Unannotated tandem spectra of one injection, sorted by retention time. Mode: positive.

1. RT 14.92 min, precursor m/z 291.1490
77.0404 : 12 / 84.9599 : 25 / 107.0522 : 56 / 143.0768 : 43 / 154.0668 : 17 / 156.0782 : 28 / 169.0777 : 23 / 183.0859 : 52 / 185.1114 : 9 / 246.0808 : 7 / 248.0976 : 32 / 250.1183 : 100 / 250.1310 : 18 / 274.1260 : 15

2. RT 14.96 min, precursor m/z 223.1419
73.0485 : 6 / 75.0277 : 6 / 118.9978 : 7 / 133.0097 : 10 / 149.0197 : 6 / 151.0198 : 4 / 160.9495 : 4 / 162.9688 : 11 / 164.9881 : 12 / 175.9772 : 6 / 189.0201 : 7 / 191.0012 : 95 / 207.0322 : 100 / 209.0129 : 7

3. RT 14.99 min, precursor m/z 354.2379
81.0698 : 12 / 91.0536 : 12 / 123.0943 : 25 / 127.0910 : 42 / 241.1117 : 5 / 244.1111 : 20 / 246.0995 : 10 / 266.0757 : 21 / 290.1235 : 30 / 310.1200 : 25 / 318.0974 : 11 / 318.1191 : 100 / 336.1255 : 12 / 354.2418 : 96

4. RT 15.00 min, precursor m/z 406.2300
217.0953 : 2 / 263.1680 : 28 / 283.1397 : 2 / 291.1749 : 2 / 309.1781 : 41 / 309.1987 : 4 / 362.1315 : 11 / 406.2324 : 100

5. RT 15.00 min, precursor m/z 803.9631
147.1020 : 2 / 803.9579 : 100

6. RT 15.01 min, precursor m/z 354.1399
70.0664 : 3 / 127.0867 : 35 / 191.0755 : 10 / 218.0912 : 19 / 228.0903 : 6 / 243.0998 : 15 / 244.1152 : 12 / 247.1054 : 6 / 290.1172 : 29 / 318.1189 : 100 / 336.1522 : 10 / 354.1425 : 35

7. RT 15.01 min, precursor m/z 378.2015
67.0599 : 9 / 72.0794 : 12 / 95.0576 : 7 / 138.0986 : 3 / 160.0817 : 3 / 162.0545 : 6 / 240.1580 : 14 / 279.1700 : 15 / 288.2069 : 8 / 332.1846 : 12 / 334.2041 : 65 / 334.2212 : 42 / 337.1829 : 4 / 378.1964 : 100

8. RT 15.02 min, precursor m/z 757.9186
281.0537 : 3 / 324.9861 : 4 / 503.1160 : 7 / 757.9249 : 100

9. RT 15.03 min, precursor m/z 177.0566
55.9366 : 58 / 55.9468 : 13 / 56.9429 : 8 / 56.9701 : 25 / 65.0386 : 5 / 71.9300 : 38 / 72.9376 : 100 / 77.0360 : 20 / 82.9793 : 25 / 84.9591 : 10 / 130.9966 : 19

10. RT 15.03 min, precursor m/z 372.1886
73.0483 : 52 / 74.0489 : 26 / 223.9417 : 20 / 248.9867 : 48 / 249.9811 : 28 / 250.9597 : 42 / 251.9681 : 57 / 266.9921 : 47 / 267.0117 : 40 / 267.9849 : 18 / 268.0010 : 100 / 286.0096 : 38 / 356.0759 : 88 / 372.1917 : 79

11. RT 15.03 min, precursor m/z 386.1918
72.0829 : 10 / 86.0963 : 7 / 86.1003 : 16 / 144.1063 : 18 / 157.0927 : 5 / 183.1508 : 16 / 211.1276 : 17 / 211.1458 : 100 / 229.0421 : 12 / 240.1069 : 18 / 341.0912 : 21 / 386.1904 : 23

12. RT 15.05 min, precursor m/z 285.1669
55.9368 : 4 / 83.0590 : 10 / 243.1248 : 46 / 285.1650 : 100

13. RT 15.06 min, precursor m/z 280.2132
57.0367 : 6 / 58.0736 : 4 / 65.0397 : 4 / 66.0464 : 5 / 99.0807 : 3 / 120.0800 : 3 / 121.0283 : 8 / 122.0323 : 21 / 149.0225 : 85 / 150.0263 : 100 / 172.0366 : 6 / 201.0420 : 4 / 201.0537 : 9 / 202.0505 : 15

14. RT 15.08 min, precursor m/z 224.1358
84.9499 : 5 / 96.9440 : 7 / 119.9984 : 7 / 134.0109 : 13 / 150.0623 : 5 / 161.9511 : 11 / 164.0794 : 27 / 165.0802 : 10 / 165.9860 : 15 / 166.0656 : 8 / 180.1103 : 28 / 190.9933 : 9 / 192.0021 : 92 / 208.0320 : 100

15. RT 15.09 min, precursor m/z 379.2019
91.0568 : 16 / 128.0485 : 27 / 130.0589 : 19 / 142.0798 : 16 / 143.0701 : 16 / 158.0955 : 100 / 159.1000 : 85 / 168.0703 : 31 / 169.0862 : 33 / 175.0852 : 18 / 176.0894 : 18 / 185.0722 : 23 / 204.9628 : 49 / 379.2041 : 79

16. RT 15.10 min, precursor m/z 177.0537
51.0259 : 10 / 55.9356 : 59 / 56.9703 : 44 / 71.9309 : 37 / 71.9505 : 16 / 72.9389 : 70 / 82.9830 : 18 / 84.9616 : 34 / 94.9023 : 28 / 98.9732 : 14 / 98.9886 : 5 / 105.0293 : 20 / 116.9300 : 31 / 177.0545 : 100

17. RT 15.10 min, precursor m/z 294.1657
53.0399 : 6 / 74.9330 : 4 / 107.0515 : 13 / 108.0533 : 9 / 118.9152 : 9 / 172.8701 : 22 / 178.8729 : 17 / 221.1226 : 19 / 248.1487 : 47 / 250.1261 : 20 / 251.1310 : 27 / 265.1416 : 100 / 277.1369 : 92

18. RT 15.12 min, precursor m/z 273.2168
69.0716 : 22 / 86.0978 : 100 / 128.0613 : 9 / 143.0844 : 9 / 157.0871 : 2 / 160.1337 : 39 / 171.0803 : 3 / 172.0861 : 3 / 172.1109 : 6 / 188.1077 : 4 / 199.1813 : 4 / 200.1071 : 23 / 238.1600 : 3 / 256.1700 : 16

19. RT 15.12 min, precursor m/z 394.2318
72.0836 : 12 / 74.0627 : 10 / 120.0822 : 30 / 128.1081 : 14 / 173.1261 : 100 / 177.0853 : 7 / 194.1039 : 12 / 194.1154 : 52 / 201.1292 : 41 / 258.1191 : 13 / 276.1226 : 46 / 294.1414 : 19 / 376.1942 : 5 / 394.2372 : 44

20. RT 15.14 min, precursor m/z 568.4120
147.1045 : 3 / 274.2146 : 3 / 295.1975 : 100 / 296.1615 : 2 / 296.2030 : 94 / 551.2452 : 3

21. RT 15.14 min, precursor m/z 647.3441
160.1372 : 6 / 253.0643 : 6 / 255.1013 : 15 / 257.1196 : 5 / 273.2246 : 10 / 281.0786 : 9 / 283.0921 : 8 / 328.0949 : 4 / 329.1395 : 15 / 375.1437 : 12 / 601.3551 : 100 / 601.3875 : 4 / 629.3299 : 6 / 647.3475 : 11

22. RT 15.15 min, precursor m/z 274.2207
57.0626 : 4 / 58.0658 : 4 / 69.0728 : 17 / 70.0762 : 9 / 86.0973 : 100 / 87.1009 : 62 / 160.1322 : 36 / 161.1380 : 29 / 171.0327 : 6 / 200.1807 : 4 / 201.0437 : 16 / 201.1087 : 8 / 228.1074 : 5 / 257.1698 : 9

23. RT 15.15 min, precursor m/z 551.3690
86.0974 : 14 / 160.1315 : 44 / 199.1847 : 5 / 201.0440 : 8 / 227.1743 : 4 / 241.1506 : 5 / 273.2167 : 100 / 279.0929 : 34 / 281.0454 : 2 / 316.0762 : 2 / 370.1296 : 3 / 534.1826 : 2

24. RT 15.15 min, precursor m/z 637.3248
253.0866 : 18 / 255.0967 : 27 / 273.2082 : 17 / 291.0785 : 47 / 327.1114 : 14 / 329.1402 : 16 / 365.1090 : 91 / 365.2101 : 24 / 549.2820 : 9 / 600.8242 : 9 / 601.3016 : 9 / 601.3342 : 47 / 601.3584 : 73 / 637.3303 : 100

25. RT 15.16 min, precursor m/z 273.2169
69.0716 : 27 / 86.0970 : 100 / 128.0607 : 3 / 143.0846 : 2 / 160.1323 : 59 / 171.0786 : 3 / 199.1793 : 5 / 200.1057 : 9 / 256.1685 : 6

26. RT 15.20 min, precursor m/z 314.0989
124.0732 : 25 / 130.0615 : 28 / 153.0647 : 17 / 158.0981 : 22 / 180.1314 : 30 / 208.0700 : 26 / 243.0538 : 28 / 248.9872 : 42 / 254.1161 : 36 / 278.1208 : 22 / 281.0398 : 22 / 281.0558 : 41 / 296.0819 : 100 / 296.0942 : 73

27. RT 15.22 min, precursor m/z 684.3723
73.0425 : 17 / 207.0323 : 32 / 221.0829 : 100 / 266.9904 : 57 / 341.0092 : 37 / 341.0252 : 55 / 355.0640 : 28 / 355.0760 : 28 / 400.9706 : 70 / 429.0581 : 21 / 429.0782 : 88 / 429.0941 : 46 / 429.1058 : 21 / 684.3719 : 39

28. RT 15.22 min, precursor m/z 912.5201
912.2928 : 7 / 912.4141 : 10 / 912.4539 : 2 / 912.5168 : 100 / 912.5758 : 11 / 913.0090 : 2

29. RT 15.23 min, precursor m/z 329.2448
72.0807 : 8 / 98.9850 : 25 / 128.0629 : 28 / 142.1219 : 20 / 143.0834 : 12 / 156.1414 : 22 / 157.0686 : 8 / 171.0814 : 15 / 172.0842 : 8 / 172.0917 : 22 / 172.1147 : 20 / 200.1061 : 100 / 242.1389 : 15 / 242.1564 : 68

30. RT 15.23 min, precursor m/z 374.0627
73.0489 : 32 / 75.0445 : 25 / 86.1017 : 5 / 214.1122 : 34 / 251.9552 : 28 / 252.9608 : 46 / 269.9958 : 100 / 356.1484 : 22

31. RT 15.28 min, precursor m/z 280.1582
57.0709 : 6 / 65.0429 : 6 / 119.0518 : 9 / 121.0306 : 9 / 122.0295 : 7 / 123.0443 : 5 / 136.0755 : 21 / 149.0230 : 100 / 150.0259 : 94 / 165.0530 : 18 / 168.9639 : 6 / 171.8569 : 6 / 201.0491 : 9 / 202.0480 : 18

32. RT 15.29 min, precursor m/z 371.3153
73.0488 : 29 / 129.0550 : 7 / 133.0171 : 6 / 147.0674 : 6 / 178.9643 : 12 / 207.0349 : 5 / 222.9377 : 10 / 248.9851 : 21 / 250.9688 : 66 / 265.0160 : 5 / 265.0247 : 10 / 266.9989 : 100 / 281.0501 : 21 / 355.0711 : 34

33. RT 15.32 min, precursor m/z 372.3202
73.0487 : 39 / 133.0150 : 10 / 147.0701 : 9 / 223.9417 : 9 / 249.9920 : 31 / 250.9683 : 57 / 250.9759 : 24 / 251.9658 : 62 / 266.0236 : 17 / 267.0014 : 24 / 267.9991 : 100 / 281.0498 : 18 / 282.0425 : 25 / 356.0739 : 48

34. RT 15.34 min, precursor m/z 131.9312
55.9381 : 25 / 56.0516 : 10 / 60.9895 : 9 / 62.9836 : 100 / 69.0721 : 20 / 71.9321 : 9 / 72.9393 : 56 / 73.9345 : 7 / 86.0939 : 30 / 86.1008 : 10 / 88.0115 : 8 / 90.9049 : 99 / 90.9811 : 14 / 98.9738 : 5

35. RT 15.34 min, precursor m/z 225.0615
56.9705 : 2 / 57.0733 : 3 / 70.9578 : 5 / 101.9476 : 4 / 117.0008 : 6 / 120.9932 : 12 / 162.9486 : 4 / 164.9680 : 12 / 192.0003 : 12 / 192.0150 : 4 / 192.9931 : 56 / 207.0278 : 2 / 208.0351 : 15 / 209.0299 : 100

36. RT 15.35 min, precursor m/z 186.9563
55.9382 : 100 / 56.9436 : 49 / 72.9369 : 57 / 97.9660 : 32 / 100.9314 : 57 / 115.0530 : 17 / 117.0619 : 31 / 127.0507 : 18 / 128.0524 : 28 / 143.0729 : 78 / 145.9257 : 20 / 158.0926 : 59 / 159.0726 : 15 / 170.0961 : 45

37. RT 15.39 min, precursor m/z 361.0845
91.0544 : 19 / 140.0150 : 10 / 149.0050 : 4 / 190.1228 : 6 / 191.1210 : 6 / 200.1647 : 14 / 220.9998 : 3 / 272.0687 : 4 / 272.0841 : 15 / 315.0753 : 100 / 316.1595 : 6 / 333.0880 : 6

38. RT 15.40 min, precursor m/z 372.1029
73.0480 : 36 / 133.0127 : 10 / 179.9616 : 14 / 223.9420 : 23 / 248.9919 : 24 / 250.9724 : 26 / 251.9728 : 59 / 266.0132 : 10 / 266.9938 : 32 / 267.0080 : 11 / 267.9976 : 100 / 282.0422 : 17 / 356.0615 : 19 / 356.0792 : 50

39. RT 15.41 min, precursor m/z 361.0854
91.0575 : 21 / 120.9693 : 11 / 140.0160 : 16 / 149.0025 : 19 / 190.1228 : 10 / 191.1322 : 14 / 200.1658 : 24 / 217.0941 : 18 / 245.0908 : 15 / 269.0927 : 8 / 272.0711 : 8 / 313.0626 : 9 / 315.0716 : 100 / 315.0868 : 56

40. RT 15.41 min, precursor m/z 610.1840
73.0472 : 6 / 147.0686 : 9 / 221.0831 : 26 / 267.0011 : 55 / 281.0487 : 29 / 341.0057 : 2 / 355.0676 : 100 / 371.1036 : 2 / 400.9843 : 27 / 400.9957 : 7 / 415.0504 : 3 / 489.0648 : 5

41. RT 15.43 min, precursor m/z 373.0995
73.0488 : 34 / 74.0495 : 7 / 133.0120 : 7 / 208.9922 : 8 / 224.9280 : 14 / 250.9853 : 55 / 251.9716 : 18 / 252.9589 : 56 / 266.9892 : 31 / 267.0146 : 20 / 268.9969 : 100 / 345.1530 : 14 / 357.0542 : 11 / 357.0795 : 43

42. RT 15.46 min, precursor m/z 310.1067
101.0643 : 87 / 149.0184 : 26 / 216.0900 : 96 / 222.0850 : 32 / 236.1043 : 100 / 292.1123 : 37

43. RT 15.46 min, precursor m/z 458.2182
205.9947 : 4 / 212.0760 : 7 / 226.0649 : 2 / 226.0872 : 9 / 238.0840 : 2 / 270.1217 : 15 / 414.1747 : 3 / 458.2175 : 100

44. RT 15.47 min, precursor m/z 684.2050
147.0728 : 20 / 149.0400 : 13 / 207.0302 : 44 / 221.0798 : 21 / 265.0132 : 18 / 266.9985 : 14 / 281.0510 : 18 / 341.0220 : 71 / 355.0580 : 23 / 400.9653 : 11 / 400.9879 : 11 / 429.0885 : 100 / 429.1052 : 29 / 684.2050 : 76

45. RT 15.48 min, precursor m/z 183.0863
51.9418 : 8 / 55.9387 : 26 / 56.9440 : 100 / 67.9342 : 4 / 71.9310 : 4 / 72.9382 : 7 / 77.0414 : 15 / 97.9691 : 47 / 98.9849 : 13 / 100.9326 : 33 / 105.0321 : 13 / 115.0551 : 22 / 141.0578 : 10 / 181.0710 : 3

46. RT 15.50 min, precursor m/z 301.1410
91.0527 : 38 / 146.0571 : 96 / 158.0891 : 100

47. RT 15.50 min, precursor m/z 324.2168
57.0723 : 4 / 84.9571 : 5 / 121.0368 : 6 / 149.0231 : 73 / 201.0480 : 69 / 279.0986 : 100 / 324.2145 : 69

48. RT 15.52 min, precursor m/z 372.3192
73.0476 : 28 / 74.0504 : 9 / 98.9854 : 8 / 207.0253 : 13 / 222.9421 : 8 / 241.0993 : 6 / 248.9832 : 10 / 249.9874 : 21 / 250.9622 : 25 / 251.9657 : 44 / 266.9980 : 36 / 267.9988 : 100 / 282.0488 : 12 / 356.0710 : 43

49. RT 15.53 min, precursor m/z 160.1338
55.9357 : 39 / 55.9406 : 11 / 56.0518 : 11 / 56.9443 : 100 / 71.9313 : 25 / 72.0789 : 19 / 72.9372 : 79 / 73.9389 : 25 / 97.9670 : 15

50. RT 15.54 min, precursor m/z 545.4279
86.0991 : 3 / 160.1315 : 74 / 199.1723 : 5 / 273.1973 : 12 / 273.2176 : 100

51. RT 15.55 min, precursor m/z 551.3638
86.0958 : 6 / 144.1057 : 16 / 147.0694 : 4 / 160.1298 : 95 / 237.9750 : 5 / 241.1553 : 16 / 273.2150 : 100 / 273.2282 : 17 / 279.0841 : 23 / 279.0935 : 28 / 551.3560 : 16

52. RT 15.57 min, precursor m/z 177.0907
55.9389 : 63 / 56.9685 : 39 / 61.0307 : 9 / 71.9318 : 8 / 72.9373 : 100 / 84.9626 : 36 / 90.8993 : 6 / 91.0508 : 23 / 94.0381 : 6 / 98.9725 : 24 / 117.9392 : 20 / 122.9462 : 20 / 131.0040 : 31 / 149.0183 : 37

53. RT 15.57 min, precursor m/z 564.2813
72.0841 : 8 / 130.0667 : 11 / 136.0754 : 17 / 158.0940 : 63 / 168.0788 : 16 / 181.1023 : 11 / 185.1038 : 27 / 196.0804 : 20 / 256.1497 : 17 / 281.1563 : 24 / 284.1399 : 100 / 344.1729 : 15 / 383.1891 : 22 / 383.2133 : 20

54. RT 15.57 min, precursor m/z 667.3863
73.0687 : 6 / 147.1016 : 18 / 207.0359 : 2 / 304.1539 : 2 / 315.0762 : 10 / 341.0174 : 2 / 341.0304 : 4 / 429.1020 : 10 / 621.2272 : 3 / 667.3829 : 100

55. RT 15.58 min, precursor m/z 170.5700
56.9660 : 51 / 65.0403 : 26 / 65.9712 : 29 / 77.0373 : 30 / 81.9599 : 14 / 91.0524 : 100 / 128.0518 : 34 / 130.0610 : 14 / 132.9891 : 27 / 154.0589 : 25 / 155.0695 : 25 / 159.0105 : 25 / 164.0432 : 15 / 167.0739 : 31

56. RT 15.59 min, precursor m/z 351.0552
91.0502 : 3 / 121.0625 : 23 / 189.0746 : 12 / 197.0739 : 8 / 202.9325 : 24 / 262.1149 : 9 / 272.0859 : 7 / 305.1283 : 25 / 315.0760 : 100

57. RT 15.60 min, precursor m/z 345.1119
84.9610 : 3 / 150.9831 : 24 / 159.0131 : 2 / 242.0369 : 12 / 256.0989 : 2 / 298.1798 : 4 / 299.1047 : 100 / 317.1136 : 5 / 328.1655 : 3 / 345.1128 : 7

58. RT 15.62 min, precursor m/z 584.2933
356.1557 : 3 / 566.2841 : 100

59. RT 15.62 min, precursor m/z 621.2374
272.0785 : 3 / 299.0954 : 20 / 315.0805 : 100 / 323.0648 : 8 / 361.0860 : 38 / 575.1929 : 3 / 575.2311 : 38 / 575.2593 : 10 / 621.2440 : 12

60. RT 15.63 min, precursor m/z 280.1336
77.0423 : 12 / 91.0574 : 17 / 120.0740 : 10 / 120.0802 : 10 / 149.0217 : 100 / 150.0248 : 91 / 150.9824 : 32 / 174.0534 : 7 / 198.0291 : 8 / 201.0532 : 8 / 202.0459 : 33 / 209.0583 : 14 / 242.0297 : 19 / 280.1372 : 12

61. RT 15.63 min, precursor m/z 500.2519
86.0979 : 4 / 87.1006 : 8 / 120.0800 : 73 / 197.1404 : 6 / 261.1586 : 13 / 273.0592 : 27 / 276.1309 : 21 / 276.1398 : 68 / 299.1055 : 33 / 441.0312 : 9 / 500.2590 : 100

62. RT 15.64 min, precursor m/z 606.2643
147.1043 : 10 / 216.1285 : 17 / 299.1049 : 78 / 300.1126 : 78 / 345.1101 : 75 / 346.1182 : 69 / 347.0644 : 21 / 403.1160 : 11 / 448.1653 : 24 / 589.3776 : 21 / 606.2568 : 100

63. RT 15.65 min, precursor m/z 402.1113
99.9482 : 2 / 140.0137 : 15 / 272.0823 : 3 / 302.1577 : 9 / 315.0762 : 100 / 317.0919 : 12 / 333.0948 : 5 / 356.1848 : 2

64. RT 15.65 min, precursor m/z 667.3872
131.0706 : 100 / 147.1014 : 46 / 250.9675 : 30

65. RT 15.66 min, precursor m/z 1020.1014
147.0979 : 4 / 295.1752 : 6 / 995.5583 : 21 / 1011.5751 : 100 / 1011.6119 : 48 / 1020.1057 : 42

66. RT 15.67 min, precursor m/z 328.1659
84.0446 : 12 / 86.0914 : 7 / 98.9839 : 10 / 130.0692 : 26 / 135.0765 : 12 / 154.0853 : 34 / 155.0892 : 26 / 158.0677 : 31 / 159.0907 : 10 / 170.0577 : 13 / 187.0875 : 100 / 193.9974 : 7 / 252.0495 : 12 / 328.1653 : 9

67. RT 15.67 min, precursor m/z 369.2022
84.0814 : 63 / 130.0865 : 14 / 148.0776 : 4 / 232.1732 : 19 / 238.9951 : 5 / 260.1541 : 30 / 287.1702 : 21 / 305.1802 : 77 / 323.0785 : 17 / 323.2011 : 45 / 351.1824 : 100

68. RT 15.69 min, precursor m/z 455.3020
69.0750 : 4 / 86.0960 : 100 / 199.1720 : 43 / 199.1811 : 49 / 227.1794 : 30 / 342.2093 : 37 / 437.1634 : 31

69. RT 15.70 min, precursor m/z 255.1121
127.0546 : 12 / 128.0512 : 6 / 153.0536 : 7 / 154.0653 : 41 / 179.0588 : 9 / 179.0845 : 3 / 180.0709 : 4 / 181.0748 : 100 / 199.0822 : 6 / 209.0758 : 18 / 255.1087 : 3

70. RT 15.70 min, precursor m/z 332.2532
55.0574 : 9 / 70.0675 : 5 / 72.0845 : 49 / 114.0915 : 22 / 142.0860 : 15 / 144.1032 : 30 / 145.1063 : 15 / 146.1178 : 100

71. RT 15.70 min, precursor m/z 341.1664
77.0411 : 7 / 82.0730 : 7 / 91.0563 : 16 / 152.0667 : 36 / 154.0713 : 10 / 155.0678 : 10 / 165.0735 : 26 / 166.0780 : 24 / 168.0632 : 11 / 181.0703 : 28 / 182.0749 : 100 / 209.0555 : 18 / 210.0735 : 57 / 265.0691 : 27

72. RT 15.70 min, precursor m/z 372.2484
73.0487 : 36 / 74.0508 : 14 / 126.0904 : 16 / 154.0860 : 49 / 249.9922 : 31 / 250.9722 : 24 / 251.9663 : 41 / 253.1551 : 21 / 265.0110 : 24 / 266.9919 : 25 / 268.0016 : 100 / 282.0564 : 18 / 327.1972 : 17 / 356.0658 : 37

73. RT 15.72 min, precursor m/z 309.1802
55.9373 : 17 / 177.0449 : 30 / 219.1544 : 100

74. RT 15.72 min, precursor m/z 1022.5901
880.6083 : 2 / 1022.5861 : 100

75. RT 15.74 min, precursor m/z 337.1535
151.0477 : 70 / 229.1028 : 86 / 308.1244 : 100 / 319.1534 : 34

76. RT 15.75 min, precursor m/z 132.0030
55.0558 : 4 / 55.9358 : 14 / 56.0498 : 15 / 57.0598 : 8 / 60.9881 : 20 / 62.9831 : 100 / 69.0719 : 12 / 71.9300 : 17 / 72.9396 : 17 / 86.1011 : 45 / 90.9039 : 77 / 90.9764 : 28 / 90.9943 : 5

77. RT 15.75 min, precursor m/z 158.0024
60.9874 : 29 / 63.0084 : 9 / 67.9360 : 9 / 72.9412 : 19 / 72.9879 : 100 / 88.9815 : 11 / 91.0508 : 7 / 115.0673 : 16 / 116.9739 : 24 / 116.9835 : 16 / 128.0522 : 34 / 142.0674 : 13 / 143.0653 : 62 / 143.0757 : 36

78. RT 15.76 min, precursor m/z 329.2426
70.0666 : 10 / 72.0820 : 5 / 80.9745 : 15 / 82.0646 : 8 / 98.9864 : 86 / 100.0778 : 12 / 124.1138 : 20 / 142.1228 : 100 / 156.1380 : 93 / 172.8572 : 28 / 175.0041 : 4 / 329.2443 : 16

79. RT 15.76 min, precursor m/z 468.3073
56.0524 : 2 / 83.0646 : 3 / 110.0722 : 10 / 156.0754 : 21 / 282.1170 : 4 / 422.2945 : 3 / 468.3063 : 100

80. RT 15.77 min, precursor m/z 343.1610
101.0252 : 100

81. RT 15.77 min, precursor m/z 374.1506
98.9838 : 5 / 127.0541 : 6 / 154.0660 : 26 / 181.0744 : 31 / 181.0920 : 5 / 196.0717 : 6 / 208.0231 : 8 / 209.0511 : 14 / 209.0710 : 100 / 260.0193 : 4 / 268.9973 : 11 / 269.9918 : 22 / 270.0069 : 7 / 358.0608 : 5

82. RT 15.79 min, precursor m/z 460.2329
210.0901 : 4 / 228.0951 : 10 / 239.0929 : 67 / 240.0537 : 7 / 241.0739 : 18 / 255.0956 : 9 / 272.1270 : 18 / 282.1182 : 5 / 300.1095 : 4 / 354.2039 : 17 / 398.1978 : 12 / 416.2039 : 40 / 419.1192 : 6 / 460.2354 : 100

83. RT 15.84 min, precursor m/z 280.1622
56.9452 : 4 / 57.0756 : 9 / 65.0432 : 13 / 66.0456 : 7 / 72.0809 : 5 / 96.0089 : 6 / 122.0310 : 7 / 149.0229 : 96 / 149.0378 : 12 / 150.0276 : 100 / 156.8884 : 7 / 167.0739 : 6 / 201.0418 : 9 / 202.0484 : 24

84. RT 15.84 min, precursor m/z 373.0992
73.0505 : 28 / 148.0990 : 12 / 207.0320 : 7 / 248.9915 : 8 / 250.9645 : 13 / 250.9877 : 11 / 251.0038 : 12 / 252.9467 : 12 / 252.9577 : 32 / 252.9778 : 8 / 267.0225 : 14 / 268.9946 : 100 / 283.0375 : 8 / 357.0691 : 52

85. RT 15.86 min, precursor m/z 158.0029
54.9505 : 4 / 60.9893 : 39 / 70.0665 : 19 / 70.0753 : 5 / 72.9887 : 100 / 74.9306 : 5 / 89.0373 : 16 / 115.0571 : 24 / 116.9779 : 30 / 142.0651 : 20 / 143.0704 : 97 / 156.0767 : 28

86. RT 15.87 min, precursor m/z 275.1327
79.0559 : 26 / 81.9581 : 33 / 84.9658 : 32 / 105.0687 : 20 / 107.0563 : 35 / 108.0522 : 20 / 126.9469 : 33 / 140.9152 : 29 / 165.0291 : 25 / 166.9929 : 25 / 192.9444 : 41 / 201.0463 : 52 / 202.0520 : 35 / 268.1306 : 100

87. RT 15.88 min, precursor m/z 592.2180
275.0416 : 19 / 290.0564 : 22 / 357.0863 : 58 / 357.0969 : 37 / 383.1802 : 18 / 415.1245 : 19 / 474.2146 : 28 / 488.1729 : 21 / 500.2230 : 21 / 502.2254 : 73 / 546.2048 : 100 / 546.2272 : 26 / 548.2358 : 17 / 592.2251 : 66

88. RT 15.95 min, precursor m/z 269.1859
55.0554 : 13 / 56.9697 : 18 / 69.0744 : 10 / 82.0724 : 5 / 109.0799 : 45 / 196.1270 : 24 / 207.0889 : 25 / 269.1885 : 100

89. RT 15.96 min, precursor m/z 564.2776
136.0780 : 24 / 143.0668 : 15 / 156.0875 : 23 / 158.0967 : 35 / 182.0811 : 13 / 185.0983 : 22 / 185.1098 : 23 / 226.1211 : 12 / 256.1409 : 13 / 284.1414 : 62 / 344.1527 : 41 / 383.2102 : 24 / 390.1569 : 12 / 564.2735 : 100

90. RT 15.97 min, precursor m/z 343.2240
57.0713 : 19 / 81.0729 : 67 / 101.0245 : 100 / 343.2231 : 92

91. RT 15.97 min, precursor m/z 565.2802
125.0678 : 16 / 159.0950 : 72 / 185.1001 : 19 / 284.1317 : 48 / 307.1380 : 100 / 434.1346 : 30 / 547.1437 : 33 / 547.2164 : 100

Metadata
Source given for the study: vinegar
Acquired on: Agilent 5977B,  TripleTOF5600
Material: commercial vinegar
Dataset: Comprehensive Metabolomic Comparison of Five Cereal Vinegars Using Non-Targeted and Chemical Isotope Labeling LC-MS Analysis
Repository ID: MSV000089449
